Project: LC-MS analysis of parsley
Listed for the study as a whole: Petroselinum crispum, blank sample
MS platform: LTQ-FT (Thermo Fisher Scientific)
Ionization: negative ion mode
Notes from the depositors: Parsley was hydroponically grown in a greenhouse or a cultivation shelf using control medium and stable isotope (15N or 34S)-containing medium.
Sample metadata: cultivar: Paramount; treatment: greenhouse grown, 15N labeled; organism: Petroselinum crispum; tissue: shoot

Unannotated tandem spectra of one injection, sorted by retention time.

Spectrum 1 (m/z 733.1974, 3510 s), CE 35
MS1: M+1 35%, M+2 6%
689.262 (100%)
563.292 (30%)
715.380 (29%)
714.442 (27%)
545.029 (22%)
587.396 (14%)
589.073 (11%)
687.066 (11%)
670.398 (10%)
688.355 (9%)

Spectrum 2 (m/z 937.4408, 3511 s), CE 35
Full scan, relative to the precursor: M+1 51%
849.349 (100%)
337.120 (29%)
919.369 (18%)
893.383 (18%)
573.338 (14%)
319.149 (11%)
831.449 (10%)
555.307 (9%)
875.252 (9%)
661.248 (5%)

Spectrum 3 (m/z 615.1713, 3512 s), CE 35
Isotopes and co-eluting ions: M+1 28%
472.236 (100%)
470.201 (57%)
514.119 (43%)
428.178 (43%)
471.331 (33%)
469.212 (31%)
554.078 (18%)
572.280 (12%)
308.211 (11%)
427.220 (10%)

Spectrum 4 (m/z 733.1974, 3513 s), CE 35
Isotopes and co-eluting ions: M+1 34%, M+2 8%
689.059 (100%)
563.235 (20%)
710.369 (9%)
686.473 (7%)
715.266 (7%)
545.258 (6%)
703.263 (4%)

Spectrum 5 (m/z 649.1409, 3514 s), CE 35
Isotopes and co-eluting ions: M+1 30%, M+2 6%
605.208 (100%)
604.551 (13%)

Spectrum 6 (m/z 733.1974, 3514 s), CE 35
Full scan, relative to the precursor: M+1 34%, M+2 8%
690.177 (100%)
716.248 (59%)
710.906 (42%)
563.270 (40%)
545.131 (40%)
546.162 (35%)
423.377 (33%)
715.426 (30%)
557.150 (22%)
671.975 (21%)

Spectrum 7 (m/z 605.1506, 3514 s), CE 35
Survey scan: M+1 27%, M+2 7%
269.056 (100%)
563.206 (64%)
473.175 (34%)
545.194 (32%)
443.198 (6%)

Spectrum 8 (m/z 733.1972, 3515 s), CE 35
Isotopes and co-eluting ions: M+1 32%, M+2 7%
648.190 (100%)
598.288 (82%)
715.891 (72%)
690.054 (70%)
703.479 (66%)
564.229 (57%)
499.525 (52%)
606.125 (47%)
712.178 (46%)
593.270 (37%)

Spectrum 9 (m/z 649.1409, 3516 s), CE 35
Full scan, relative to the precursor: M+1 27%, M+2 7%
605.327 (100%)
604.623 (30%)
631.252 (8%)
546.272 (7%)
589.174 (4%)
630.397 (4%)

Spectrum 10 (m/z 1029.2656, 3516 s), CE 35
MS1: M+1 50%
986.156 (100%)

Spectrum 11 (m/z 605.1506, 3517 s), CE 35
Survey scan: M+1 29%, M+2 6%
269.098 (100%)
563.136 (64%)
545.181 (34%)
473.140 (30%)
311.187 (5%)
443.226 (5%)

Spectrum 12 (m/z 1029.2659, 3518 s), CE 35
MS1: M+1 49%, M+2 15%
986.125 (100%)
822.351 (4%)

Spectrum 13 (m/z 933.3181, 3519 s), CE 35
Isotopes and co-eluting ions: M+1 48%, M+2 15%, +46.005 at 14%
757.321 (100%)
889.276 (17%)
799.206 (10%)
771.346 (6%)
389.242 (6%)
739.281 (5%)
727.329 (5%)

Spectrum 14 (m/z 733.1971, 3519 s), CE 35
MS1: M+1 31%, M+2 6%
647.124 (100%)
690.704 (40%)
691.371 (38%)
697.610 (31%)
563.117 (30%)
716.947 (27%)
327.201 (27%)
692.553 (27%)
601.056 (23%)
644.321 (20%)

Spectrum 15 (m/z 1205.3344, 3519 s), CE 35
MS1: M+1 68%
1185.879 (100%)
1145.264 (50%)
1190.397 (44%)
1166.240 (42%)
412.836 (40%)
605.287 (30%)
1043.490 (26%)
1053.427 (23%)
1133.761 (23%)
545.924 (23%)

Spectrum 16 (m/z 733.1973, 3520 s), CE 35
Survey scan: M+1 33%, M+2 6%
705.553 (100%)
690.807 (57%)
645.453 (46%)
565.317 (42%)
457.224 (30%)
426.932 (28%)
647.131 (28%)
693.581 (25%)
587.450 (20%)
347.225 (17%)

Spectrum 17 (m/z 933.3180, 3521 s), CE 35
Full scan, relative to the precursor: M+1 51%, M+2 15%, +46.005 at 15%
757.229 (100%)
889.205 (17%)
799.211 (7%)
771.241 (6%)
739.338 (6%)
809.068 (5%)

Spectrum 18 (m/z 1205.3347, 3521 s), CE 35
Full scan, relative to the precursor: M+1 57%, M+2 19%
1186.091 (100%)
1133.366 (91%)
1161.246 (88%)
525.125 (63%)
898.352 (53%)
903.486 (52%)
689.391 (35%)
975.435 (35%)
1169.820 (34%)
1180.917 (25%)

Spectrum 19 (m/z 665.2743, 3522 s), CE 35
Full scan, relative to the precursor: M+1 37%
633.292 (100%)
615.154 (13%)
632.357 (12%)
647.384 (10%)
507.327 (7%)
605.331 (7%)

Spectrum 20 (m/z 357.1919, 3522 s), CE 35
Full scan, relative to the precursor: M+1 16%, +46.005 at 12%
339.370 (100%)
313.344 (81%)
271.057 (72%)
341.346 (67%)
329.092 (46%)
355.102 (43%)
198.936 (36%)
257.108 (31%)
251.075 (29%)
241.207 (24%)

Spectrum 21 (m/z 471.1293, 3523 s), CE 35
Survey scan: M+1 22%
307.166 (100%)
325.138 (60%)
162.975 (55%)
427.259 (29%)

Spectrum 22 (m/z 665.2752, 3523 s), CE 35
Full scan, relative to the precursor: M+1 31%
633.297 (100%)
615.367 (11%)
632.378 (10%)
647.453 (7%)
605.305 (7%)
507.193 (6%)
646.788 (4%)

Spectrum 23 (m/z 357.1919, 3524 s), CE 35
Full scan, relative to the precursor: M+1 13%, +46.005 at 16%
339.259 (100%)
313.127 (39%)
295.054 (33%)
341.229 (16%)
283.014 (15%)
297.259 (13%)
217.134 (13%)
285.313 (12%)
267.242 (9%)
259.201 (7%)

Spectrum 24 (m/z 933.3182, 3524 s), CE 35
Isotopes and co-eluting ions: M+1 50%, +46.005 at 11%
758.308 (100%)
757.255 (24%)
890.403 (13%)
810.190 (9%)
740.237 (8%)
800.000 (8%)
772.236 (7%)
889.794 (5%)

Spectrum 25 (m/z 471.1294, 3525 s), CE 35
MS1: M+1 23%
307.128 (100%)
325.082 (65%)
162.997 (62%)
427.211 (33%)
145.054 (5%)

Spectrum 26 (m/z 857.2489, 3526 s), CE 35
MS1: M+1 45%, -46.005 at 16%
813.353 (100%)
812.719 (17%)
587.333 (10%)
839.314 (8%)
755.464 (7%)
605.065 (6%)

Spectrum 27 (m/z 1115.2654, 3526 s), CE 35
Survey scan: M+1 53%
1029.213 (100%)
1028.521 (31%)
1073.009 (22%)
1072.259 (9%)
1026.714 (6%)
1099.068 (4%)

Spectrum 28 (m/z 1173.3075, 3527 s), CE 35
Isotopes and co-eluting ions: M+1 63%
1130.254 (100%)
1129.613 (28%)
1088.241 (4%)

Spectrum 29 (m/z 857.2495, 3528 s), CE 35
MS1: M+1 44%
813.218 (100%)
587.384 (11%)
839.409 (8%)
563.625 (5%)
795.320 (4%)
605.337 (4%)
633.360 (4%)

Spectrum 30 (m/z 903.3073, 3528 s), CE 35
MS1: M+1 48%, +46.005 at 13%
757.267 (100%)
769.206 (23%)
415.278 (11%)
859.466 (9%)
739.342 (5%)
367.196 (5%)

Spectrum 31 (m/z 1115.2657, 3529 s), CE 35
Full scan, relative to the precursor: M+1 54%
1029.218 (100%)
1072.937 (22%)
1028.503 (17%)
1027.196 (8%)

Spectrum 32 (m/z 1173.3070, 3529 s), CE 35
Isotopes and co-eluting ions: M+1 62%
1130.322 (100%)
1129.719 (29%)

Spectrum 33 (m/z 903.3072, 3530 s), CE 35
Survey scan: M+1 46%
757.203 (100%)
769.206 (21%)
859.269 (12%)
727.262 (9%)
415.251 (7%)
739.149 (4%)
367.097 (4%)
433.192 (4%)

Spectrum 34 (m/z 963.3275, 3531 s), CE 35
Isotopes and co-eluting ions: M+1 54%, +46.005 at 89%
757.253 (100%)
829.154 (82%)
623.165 (10%)
771.212 (7%)
415.189 (6%)
919.437 (6%)
738.907 (5%)
739.538 (4%)

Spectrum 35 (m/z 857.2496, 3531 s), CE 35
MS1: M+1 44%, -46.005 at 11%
814.249 (100%)
840.610 (8%)

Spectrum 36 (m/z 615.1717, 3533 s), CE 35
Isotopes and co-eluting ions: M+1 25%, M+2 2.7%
471.196 (100%)
469.256 (76%)
427.240 (41%)
513.110 (21%)
553.152 (18%)
451.197 (16%)
509.221 (15%)
307.186 (14%)
349.206 (10%)
325.145 (8%)

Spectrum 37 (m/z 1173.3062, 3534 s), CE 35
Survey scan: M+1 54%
1129.094 (100%)

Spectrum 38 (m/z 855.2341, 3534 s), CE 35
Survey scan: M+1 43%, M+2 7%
811.129 (100%)
605.126 (6%)
837.402 (5%)

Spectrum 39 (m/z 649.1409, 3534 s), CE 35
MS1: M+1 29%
606.081 (100%)
631.785 (15%)
607.213 (13%)
628.075 (9%)
588.382 (5%)
487.451 (5%)
563.588 (5%)
618.396 (5%)
510.156 (4%)
314.155 (4%)

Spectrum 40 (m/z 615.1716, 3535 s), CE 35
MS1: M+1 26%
471.186 (100%)
469.181 (57%)
427.255 (33%)
513.236 (19%)
307.121 (17%)
451.140 (13%)
553.150 (11%)
509.180 (11%)
325.159 (8%)
349.118 (7%)

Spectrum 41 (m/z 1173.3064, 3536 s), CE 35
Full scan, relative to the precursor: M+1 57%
1129.071 (100%)

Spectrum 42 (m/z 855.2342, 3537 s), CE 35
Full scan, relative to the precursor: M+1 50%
811.076 (100%)

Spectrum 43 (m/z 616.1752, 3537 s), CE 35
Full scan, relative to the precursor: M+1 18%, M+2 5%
472.159 (100%)
470.171 (48%)
471.072 (25%)
514.233 (24%)
469.169 (21%)
428.278 (20%)
308.149 (14%)
554.185 (14%)
452.100 (12%)
510.168 (12%)

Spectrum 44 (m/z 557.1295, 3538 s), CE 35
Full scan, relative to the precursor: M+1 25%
513.102 (100%)

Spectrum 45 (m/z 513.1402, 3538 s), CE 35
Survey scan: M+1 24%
349.105 (100%)
163.075 (45%)
469.196 (38%)
367.117 (27%)
409.240 (6%)

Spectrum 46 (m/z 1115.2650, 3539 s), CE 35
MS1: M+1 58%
1027.135 (100%)
1071.009 (16%)

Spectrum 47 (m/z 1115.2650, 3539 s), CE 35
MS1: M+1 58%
1028.267 (100%)
1071.653 (29%)
1027.610 (26%)
1072.273 (8%)
1029.924 (5%)

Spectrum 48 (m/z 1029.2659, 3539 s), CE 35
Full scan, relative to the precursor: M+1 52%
985.140 (100%)

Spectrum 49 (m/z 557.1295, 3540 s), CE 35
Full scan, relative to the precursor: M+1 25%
513.101 (100%)

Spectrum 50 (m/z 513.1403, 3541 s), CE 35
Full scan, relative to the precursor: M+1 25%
349.142 (100%)
162.977 (44%)
469.194 (35%)
367.193 (23%)
409.233 (7%)

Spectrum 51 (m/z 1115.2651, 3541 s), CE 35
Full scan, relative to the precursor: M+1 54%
1027.098 (100%)
1070.869 (17%)

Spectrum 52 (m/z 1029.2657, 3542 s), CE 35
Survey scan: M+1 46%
985.096 (100%)

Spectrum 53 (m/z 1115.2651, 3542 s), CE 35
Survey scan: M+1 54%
1028.080 (100%)
1071.944 (27%)
1027.243 (10%)
1071.259 (7%)

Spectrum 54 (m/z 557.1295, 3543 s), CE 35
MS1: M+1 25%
513.147 (100%)
514.135 (35%)

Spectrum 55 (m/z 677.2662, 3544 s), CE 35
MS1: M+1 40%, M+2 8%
275.078 (100%)
401.319 (39%)
645.223 (32%)
257.119 (16%)
309.212 (15%)
633.315 (12%)
601.264 (10%)
274.092 (8%)
659.149 (8%)
655.242 (4%)

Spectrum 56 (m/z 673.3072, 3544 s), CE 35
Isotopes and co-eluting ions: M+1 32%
573.304 (100%)

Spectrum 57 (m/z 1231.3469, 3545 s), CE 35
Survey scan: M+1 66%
1087.099 (100%)
1067.173 (67%)
1213.090 (44%)
923.065 (43%)
761.038 (35%)
779.335 (32%)
469.229 (31%)
1129.212 (26%)
617.064 (15%)
1169.221 (14%)

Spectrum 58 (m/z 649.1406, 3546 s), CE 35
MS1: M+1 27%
605.224 (100%)

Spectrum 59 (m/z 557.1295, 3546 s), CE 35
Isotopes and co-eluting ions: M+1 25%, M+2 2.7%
513.100 (100%)
514.219 (51%)
393.261 (9%)
535.624 (5%)

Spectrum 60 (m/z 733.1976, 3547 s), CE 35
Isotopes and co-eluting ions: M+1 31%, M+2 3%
689.214 (100%)
587.174 (42%)
643.030 (39%)
647.311 (28%)
687.631 (20%)
715.272 (17%)
563.346 (16%)
603.383 (15%)
601.350 (15%)
714.051 (15%)
